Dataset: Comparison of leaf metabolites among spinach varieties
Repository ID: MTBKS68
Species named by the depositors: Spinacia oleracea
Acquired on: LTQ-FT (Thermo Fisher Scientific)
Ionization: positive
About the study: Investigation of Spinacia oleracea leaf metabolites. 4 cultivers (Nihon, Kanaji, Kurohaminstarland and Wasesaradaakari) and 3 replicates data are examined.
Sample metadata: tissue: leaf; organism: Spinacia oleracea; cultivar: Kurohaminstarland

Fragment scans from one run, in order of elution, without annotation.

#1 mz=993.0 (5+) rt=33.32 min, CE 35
ProductMz	rel_int
700.1	100
1048.0	85
1145.0	80
1105.0	67
821.8	63
949.0	62
1273.7	56
1235.9	55
764.5	53
820.8	47
1367.3	40
1207.6	40
944.9	39
1236.7	39
1189.0	38
614.2	30
934.5	30
1064.6	29
1111.6	28
949.7	28
918.2	28
1376.3	27
1114.5	27
756.1	26
1107.2	22
902.4	22
1390.9	21
830.8	19
1448.7	18
1065.5	18
765.5	18
1110.6	18
892.5	17
1146.1	17
778.9	16
494.4	16

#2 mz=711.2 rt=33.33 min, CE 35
ProductMz	rel_int
359.1	100
344.0	13
353.1	8
260.2	4

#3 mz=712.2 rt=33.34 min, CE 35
ProductMz	rel_int
360.1	100
359.1	99
344.0	14
345.1	11
353.0	10
354.1	8
260.1	4
261.2	3

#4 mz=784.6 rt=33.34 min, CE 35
ProductMz	rel_int
502.5	100
504.2	93
722.3	90
736.7	82
601.8	77
520.4	57
737.9	52
769.9	30
767.4	29
643.7	25
522.2	20
531.3	20
748.1	19
709.9	18
260.2	18
519.6	11
248.2	6

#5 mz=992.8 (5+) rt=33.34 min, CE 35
ProductMz	rel_int
1048.3	100
764.7	98
1104.8	95
944.7	74
949.3	65
1377.0	63
1107.7	60
821.4	58
1273.8	48
1065.0	45
935.0	43
1189.1	39
1144.9	39
700.3	35
1274.7	34
1105.5	28
765.6	27
1236.1	27
666.2	26
892.8	25
911.8	25
918.3	25
701.0	24
1237.0	23
1368.7	23
755.6	22
1106.9	22
1049.2	19
935.8	19
1187.9	19
950.0	18
699.1	17
1399.9	17
1207.3	15
1056.3	15
792.7	15

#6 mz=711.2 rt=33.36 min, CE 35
ProductMz	rel_int
359.1	100
344.0	13
353.0	9
260.2	4

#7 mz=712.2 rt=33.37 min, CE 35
ProductMz	rel_int
359.1	100
360.2	99
344.0	14
345.2	11
353.1	11
354.1	8
260.1	5
261.2	3

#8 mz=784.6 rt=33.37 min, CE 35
ProductMz	rel_int
502.4	100
520.3	85
601.5	69
522.4	69
504.6	65
684.4	53
573.5	49
733.5	39
609.1	39
766.9	33
765.9	32
446.4	27
312.2	20
358.8	17
325.3	14
699.7	14

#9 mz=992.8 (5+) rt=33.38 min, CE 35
ProductMz	rel_int
1107.2	100
1376.5	72
1104.5	71
1105.2	50
934.5	48
1273.9	47
1064.3	40
944.7	40
699.1	39
890.1	37
949.2	37
1207.6	36
918.0	35
892.6	34
1175.1	33
849.5	33
1546.8	32
1056.2	32
700.6	32
1064.9	32
962.7	32
764.6	28
935.1	28
736.7	27
798.0	26
546.0	25
974.8	25
1352.7	25
1366.7	23
907.0	22
1048.4	21
1058.9	21
1235.6	20
1198.8	18
1145.4	17
945.7	16

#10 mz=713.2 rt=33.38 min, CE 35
ProductMz	rel_int
360.1	100
359.1	94
361.1	91
344.1	12
345.1	12
346.2	10
353.1	9
354.1	9
260.2	6
355.1	5
261.3	4
262.3	3

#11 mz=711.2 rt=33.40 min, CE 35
ProductMz	rel_int
359.0	100
344.1	12
353.1	8
260.1	3

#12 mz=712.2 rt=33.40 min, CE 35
ProductMz	rel_int
360.1	100
359.1	99
344.1	17
345.2	11
353.1	9
354.1	8
260.1	6
261.2	5
